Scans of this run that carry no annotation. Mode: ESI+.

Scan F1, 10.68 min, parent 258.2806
135.001 278
136.937 403
157.044 233
170.044 227
180.928 358
199.106 392
199.132 397
200.195 295
201.139 301
205.153 312
210.963 290
217.162 329
219.134 335
236.937 397
256.270 358
258.281 999

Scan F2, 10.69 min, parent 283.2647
120.060 166
123.114 152
131.083 123
143.998 184
145.099 224
157.101 155
171.084 180
177.129 206
177.168 144
181.108 267
182.103 177
185.130 144
201.131 155
237.090 137
243.225 134
252.123 195
261.081 227
283.263 999

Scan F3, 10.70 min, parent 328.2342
157.061 154
181.019 168
202.176 166
257.089 248
271.272 136
285.278 189
286.309 186
287.315 387
288.311 133
291.265 157
292.278 195
300.291 186
319.267 151
324.193 183
326.195 171
326.209 148
326.383 151
328.233 999

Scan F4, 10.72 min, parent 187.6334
96.996 527
97.967 400
100.010 345
100.932 427
118.019 336
118.942 490
134.093 490
149.119 999
155.184 527
173.112 672
174.119 454
174.903 545
175.011 590
179.126 627
185.150 409

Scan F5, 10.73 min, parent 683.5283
135.004 108
177.036 105
322.275 147
326.240 169
338.237 999
339.240 355
344.245 153
348.240 106
356.251 283
357.248 145
358.249 150
364.230 113
382.129 128
384.242 483
385.238 149
402.260 195
637.518 261
683.522 400

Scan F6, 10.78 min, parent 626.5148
231.116 118
253.144 98
322.273 729
323.273 502
325.215 159
326.228 94
327.229 999
328.231 394
329.244 525
330.247 290
331.225 106
347.267 113
477.003 96
478.974 113
540.988 94
563.721 101
623.035 389
624.030 278

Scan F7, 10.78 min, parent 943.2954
322.270 999
322.361 61
323.036 54
323.275 236
324.279 60
325.211 56
325.280 53
326.203 49
327.227 203
365.127 60
425.793 51
545.638 66
617.173 51
624.880 50
644.012 197
727.765 48
745.690 49
920.992 53

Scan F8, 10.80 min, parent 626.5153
209.947 114
290.000 130
322.270 847
323.273 210
324.283 146
325.210 487
325.276 121
327.229 683
328.236 143
329.245 999
415.966 128
419.220 121
477.993 121
542.010 132
581.656 121
622.017 185
623.032 539
624.039 564

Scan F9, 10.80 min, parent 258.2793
112.083 789
140.920 589
158.078 420
158.927 340
161.128 470
164.988 390
174.903 410
186.135 450
215.079 400
217.121 809
219.119 470
235.836 529
236.132 599
241.159 490
242.133 440
256.267 509
256.295 709
258.279 999

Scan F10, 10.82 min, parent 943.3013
107.964 80
306.945 70
322.270 999
323.278 142
325.220 91
327.222 125
343.227 69
376.320 72
415.252 70
588.820 70
644.005 277
644.058 75
671.111 79
746.172 76
842.959 102
868.234 80
905.739 70
917.083 80

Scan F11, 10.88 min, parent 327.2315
109.098 234
193.189 183
194.936 222
206.961 222
247.956 207
252.878 183
262.130 195
269.195 254
285.272 406
285.890 215
286.309 535
287.314 207
300.156 211
304.287 246
309.258 187
325.154 300
325.215 176
327.229 999

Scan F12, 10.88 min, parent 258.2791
88.940 767
145.101 550
146.931 883
149.038 709
152.955 579
160.121 956
180.097 782
190.864 507
193.001 637
194.086 724
196.897 536
201.159 782
215.207 767
258.278 999

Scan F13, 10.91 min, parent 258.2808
119.083 162
133.032 409
148.082 331
165.961 307
193.912 156
196.118 199
199.148 313
200.922 373
214.915 217
217.159 307
235.161 223
242.967 289
256.267 307
258.277 999

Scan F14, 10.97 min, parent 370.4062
110.107 122
121.093 111
143.881 106
162.962 120
201.964 109
222.924 137
230.247 104
231.258 115
242.093 142
266.930 104
291.191 124
298.036 111
327.225 279
328.232 122
329.240 219
336.235 106
348.995 113
370.403 999

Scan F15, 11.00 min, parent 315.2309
149.050 93
151.115 158
173.078 151
206.947 128
208.096 90
216.095 74
227.962 84
233.111 135
252.919 97
255.162 95
275.890 111
276.208 86
282.107 154
288.926 88
292.125 116
294.969 78
312.317 116
315.228 999

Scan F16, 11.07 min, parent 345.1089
129.124 64
156.137 327
156.959 86
171.931 47
190.114 76
229.911 51
250.268 72
256.955 51
265.086 68
265.116 59
268.082 48
296.975 57
297.837 47
299.204 58
305.111 65
305.956 76
343.227 50
345.105 999

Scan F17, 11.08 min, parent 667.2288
100.077 32
189.158 31
240.193 33
322.264 33
322.289 36
345.105 999
345.228 33
345.942 31
346.107 344
347.100 184
348.113 80
363.113 33
363.225 30
378.659 37
562.804 31
621.869 31
664.446 31
667.229 35

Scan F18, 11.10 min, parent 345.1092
131.074 39
156.138 251
157.137 129
165.986 40
171.052 50
227.884 42
246.032 34
248.012 48
254.133 40
263.924 40
273.140 54
282.692 41
303.153 37
332.687 43
343.127 59
343.186 47
343.221 78
345.105 999

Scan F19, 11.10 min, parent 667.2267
156.138 200
187.149 32
236.175 35
246.039 36
316.389 31
343.061 36
345.106 999
346.111 262
347.103 89
348.988 32
382.017 32
390.937 30
455.683 32
489.885 38
582.857 31
600.755 32
605.006 32
665.405 31

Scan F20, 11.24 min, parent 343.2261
121.030 70
163.076 54
167.990 56
217.003 56
256.123 66
267.089 83
268.112 86
286.307 56
301.174 54
302.921 27
303.240 70
305.117 40
335.156 59
341.251 54
343.224 999

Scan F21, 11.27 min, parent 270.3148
91.051 439
129.068 337
140.139 331
145.097 692
155.084 626
167.078 403
169.101 897
183.130 367
184.117 391
197.129 650
207.942 433
224.917 367
229.154 379
229.215 999
259.196 373
260.181 445
268.096 385
270.314 470

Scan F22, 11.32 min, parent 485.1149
152.068 125
173.081 148
207.170 118
285.123 155
285.950 120
309.216 127
315.208 122
335.174 146
373.884 196
376.266 122
379.070 115
404.967 163
417.209 134
435.997 122
465.357 153
473.666 146
483.300 115
485.112 999

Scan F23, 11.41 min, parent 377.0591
116.053 628
172.113 799
238.035 828
239.173 842
265.278 785
308.988 642
309.202 785
321.268 771
321.946 642
339.227 899
347.743 785
351.972 728
356.271 999
360.136 628
364.736 742
369.005 756
371.241 828
374.246 699

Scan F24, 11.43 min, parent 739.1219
116.053 384
116.077 45
172.115 999
173.118 228
174.110 62
331.051 34
361.126 34
399.190 50
401.021 527
401.110 41
401.194 40
402.023 95
403.018 346
404.021 62
419.038 87
556.505 61
737.547 37
739.117 405

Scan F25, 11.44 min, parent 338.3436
97.102 82
116.051 989
117.054 102
128.113 84
135.001 80
143.087 99
167.134 90
172.116 999
173.118 437
174.113 248
236.200 99
248.856 106
248.963 79
251.052 87
295.174 120
303.312 116
307.162 90
336.261 101

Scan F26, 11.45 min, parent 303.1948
109.096 109
127.112 132
131.088 95
145.101 109
149.062 134
153.969 142
174.135 134
187.143 138
191.883 101
211.145 118
225.159 105
262.933 153
263.165 122
285.211 103
292.159 99
301.223 130
301.294 130
303.193 999

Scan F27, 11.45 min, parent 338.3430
116.054 182
132.981 83
135.117 77
150.127 107
156.184 101
164.107 79
172.117 999
173.120 95
202.995 91
209.226 77
249.111 93
259.171 76
296.208 88
312.919 95
315.204 115
321.097 86
323.226 96
338.340 144

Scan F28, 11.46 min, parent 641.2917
107.970 69
116.054 235
172.115 512
173.118 69
174.109 67
305.173 88
359.249 65
361.084 999
362.086 250
363.084 140
372.350 80
402.755 116
437.232 80
464.245 63
512.896 75
557.905 75
595.435 79
639.486 67

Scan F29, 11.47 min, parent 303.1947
139.111 64
145.068 94
147.117 80
151.071 100
161.016 72
170.109 84
187.146 80
238.087 70
243.129 66
254.273 64
255.086 61
256.263 75
260.207 84
262.053 80
276.119 106
278.189 98
284.280 72
303.193 999

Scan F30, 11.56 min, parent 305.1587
121.015 86
123.114 126
133.100 93
147.110 111
158.078 111
161.140 110
174.122 117
187.113 99
190.172 108
214.962 115
245.197 84
265.171 95
277.155 84
283.114 84
285.224 156
287.238 95
303.230 110
305.158 999

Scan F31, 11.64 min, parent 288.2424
107.081 133
109.101 197
120.086 140
121.056 127
121.098 121
123.117 205
133.100 125
143.085 121
148.121 133
159.117 137
163.113 205
165.128 127
175.008 150
175.113 135
217.151 244
271.246 142
286.309 999
288.242 503

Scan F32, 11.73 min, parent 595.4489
172.114 101
226.948 112
247.242 95
262.901 103
292.115 103
297.192 123
298.136 103
302.928 118
309.218 999
309.350 114
310.221 650
327.233 411
331.168 118
332.259 116
398.938 101
445.982 101
460.847 110
577.507 97

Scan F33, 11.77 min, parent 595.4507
109.100 81
195.061 49
201.080 49
210.195 48
213.200 51
224.103 52
273.266 61
309.219 999
310.220 194
312.330 52
312.374 49
319.302 82
327.228 242
343.217 55
361.193 51
401.219 53
441.847 66
579.512 67

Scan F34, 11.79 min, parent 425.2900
162.947 110
177.165 102
180.955 136
258.099 102
260.933 106
270.984 112
278.279 104
280.268 129
284.300 110
288.913 117
312.951 112
330.704 136
338.960 125
341.195 106
341.228 112
366.155 146
404.903 151
425.284 999

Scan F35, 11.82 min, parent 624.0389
186.966 36
269.933 32
331.950 61
351.960 30
393.968 84
413.979 58
455.986 56
475.995 39
477.987 59
540.007 169
558.015 64
622.029 999
624.033 53

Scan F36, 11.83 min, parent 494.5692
158.957 107
165.093 128
165.979 80
184.882 78
202.049 74
216.930 106
229.193 95
268.063 91
296.331 102
327.837 82
392.883 76
416.031 96
429.143 87
454.873 83
455.318 95
491.318 106
492.205 85
494.565 999

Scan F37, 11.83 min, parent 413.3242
134.108 90
193.051 98
202.021 96
206.055 114
212.246 98
242.199 100
248.056 96
265.080 92
285.009 104
325.883 102
351.282 92
355.262 94
361.766 92
372.777 131
381.204 139
403.662 129
411.271 133
413.322 999

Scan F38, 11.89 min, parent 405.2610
103.008 94
167.001 80
183.052 70
184.080 82
213.041 79
240.165 76
265.254 101
286.237 70
295.253 104
304.263 100
337.271 999
338.275 348
339.274 102
346.898 81
359.227 79
385.225 76
387.208 77
405.256 70

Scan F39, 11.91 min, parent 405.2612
148.989 51
150.055 39
184.074 61
227.137 45
264.263 51
265.253 120
283.235 56
334.723 63
337.156 58
337.270 999
338.271 271
339.272 119
366.349 43
367.253 43
383.274 53
385.342 70
403.231 97
403.312 49

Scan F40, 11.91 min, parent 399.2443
99.015 74
172.113 81
179.118 87
225.124 77
255.117 72
264.274 81
319.192 67
322.218 100
335.262 80
337.274 115
338.269 114
339.217 110
357.231 175
358.234 119
363.248 99
371.248 86
381.230 109
399.241 999

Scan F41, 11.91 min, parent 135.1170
91.068 300
93.060 243
106.067 411
107.086 284
120.080 465
121.089 999
122.092 197
131.081 214

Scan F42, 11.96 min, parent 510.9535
144.147 58
266.280 70
310.312 138
311.313 105
328.319 165
336.259 104
347.292 263
347.795 452
348.296 132
354.272 72
356.306 81
356.802 72
366.266 358
367.264 97
369.208 60
384.278 194
385.273 60
510.952 999

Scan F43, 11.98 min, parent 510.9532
108.999 76
199.129 76
269.221 73
328.321 128
329.318 76
347.292 645
347.797 172
354.264 170
356.293 145
356.366 84
358.273 85
366.267 186
367.272 99
369.209 85
372.283 103
384.280 153
494.163 101
510.947 999

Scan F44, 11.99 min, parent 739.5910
107.085 135
180.030 128
309.321 163
349.215 149
351.298 140
366.269 999
367.268 200
384.281 321
402.291 221
409.290 147
410.256 217
412.270 356
413.260 182
414.272 238
414.393 142
415.184 133
430.276 161
739.583 580

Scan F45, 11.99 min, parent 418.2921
113.033 56
155.124 61
180.966 72
186.113 51
202.089 52
222.037 55
240.199 44
262.153 60
271.249 46
313.127 63
329.262 46
340.765 54
350.301 999
350.361 63
351.308 271
352.303 48
376.243 54
377.255 50

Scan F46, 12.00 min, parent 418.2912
113.018 85
149.028 108
169.093 91
169.990 95
184.071 95
226.963 89
350.086 103
350.175 101
350.301 999
351.309 177
352.308 218
355.330 112
374.157 118
378.276 137
385.823 106
405.748 101
406.779 131
416.336 95

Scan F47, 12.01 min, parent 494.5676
143.085 131
161.097 115
167.995 108
270.319 104
271.321 129
288.916 108
312.983 110
336.115 104
350.300 180
351.308 110
366.273 129
435.275 106
451.246 97
453.816 92
471.287 129
492.293 120
492.461 101
494.563 999

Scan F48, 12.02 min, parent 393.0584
116.053 313
117.054 85
139.071 83
167.034 108
172.115 999
173.118 196
175.113 91
184.077 181
270.038 93
283.265 85
285.181 90
318.194 87
337.273 143
350.299 172
351.305 226
353.284 93
390.206 105
393.056 873

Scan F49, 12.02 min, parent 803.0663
116.053 169
172.115 674
173.119 60
174.108 70
350.303 32
432.996 999
433.999 348
434.992 444
435.995 104
436.994 63
471.107 208
472.101 54
473.101 103
474.102 33

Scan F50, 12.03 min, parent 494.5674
119.074 65
139.057 80
151.076 77
172.111 101
191.024 82
204.094 67
318.265 70
381.096 98
413.308 72
424.312 77
451.839 67
453.312 70
455.021 98
470.959 110
484.776 74
492.353 75
492.961 101
494.563 999

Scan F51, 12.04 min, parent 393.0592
116.052 231
137.137 33
149.018 32
172.115 999
173.117 152
188.967 38
204.086 123
205.093 42
335.812 31
350.305 47
352.301 42
393.055 628

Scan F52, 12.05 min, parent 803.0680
116.052 320
172.116 672
173.117 91
184.073 44
286.042 44
432.996 999
433.999 136
434.991 516
435.992 98
436.989 37
471.104 245
472.104 48
473.103 103
474.104 34

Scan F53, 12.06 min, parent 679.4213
173.112 38
204.085 50
205.087 32
282.277 32
313.028 32
328.893 31
350.190 31
350.302 999
350.367 31
351.305 248
352.306 51
383.742 33
393.055 143
395.064 39
677.417 32
679.418 615

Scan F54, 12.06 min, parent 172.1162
95.030 999
98.960 810
112.957 364
118.071 635
120.835 864
124.064 945
128.070 648
130.160 661
137.032 459
157.078 702

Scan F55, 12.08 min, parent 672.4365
244.982 130
266.147 134
266.966 143
271.148 141
350.302 248
353.935 120
365.139 118
371.130 136
382.849 118
393.047 107
394.036 113
412.830 115
476.708 118
530.290 118
608.885 126
625.825 134
669.714 147
672.429 999

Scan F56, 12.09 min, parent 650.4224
197.050 120
264.266 372
282.271 134
304.169 120
328.318 148
350.291 247
351.327 155
376.332 125
378.168 123
384.994 141
446.978 155
582.525 130
631.624 144
632.642 120
636.154 125
647.407 160
647.939 137
650.418 999

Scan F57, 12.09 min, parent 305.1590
95.087 125
157.121 127
175.140 96
187.149 123
202.896 84
204.148 68
205.196 93
213.165 121
226.166 91
257.830 64
273.256 105
287.227 123
289.248 52
302.180 121
303.139 84
303.219 73
305.158 999

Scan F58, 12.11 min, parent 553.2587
149.118 124
262.962 99
264.262 124
282.311 92
283.814 112
323.262 101
347.911 92
365.284 91
404.219 96
419.175 165
481.745 134
506.502 96
508.489 119
518.492 89
536.501 94
550.318 160
551.319 201
553.254 999

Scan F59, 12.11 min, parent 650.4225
221.113 136
229.193 132
265.272 115
283.272 111
337.254 111
337.276 183
349.263 111
350.301 215
359.231 151
364.283 317
441.145 115
443.292 130
455.909 113
554.863 117
614.724 115
647.433 140
648.395 115
650.416 999

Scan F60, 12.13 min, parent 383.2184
116.051 402
135.002 120
146.098 49
150.046 57
157.101 64
171.115 57
172.115 879
173.118 112
174.109 110
269.225 52
272.247 58
326.210 77
337.255 56
357.291 50
364.258 57
372.274 60
373.261 49
383.215 999

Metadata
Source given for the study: mixed oral bacterial isolates
Instrument: maXis
Sample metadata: material: biofilm extract
Study: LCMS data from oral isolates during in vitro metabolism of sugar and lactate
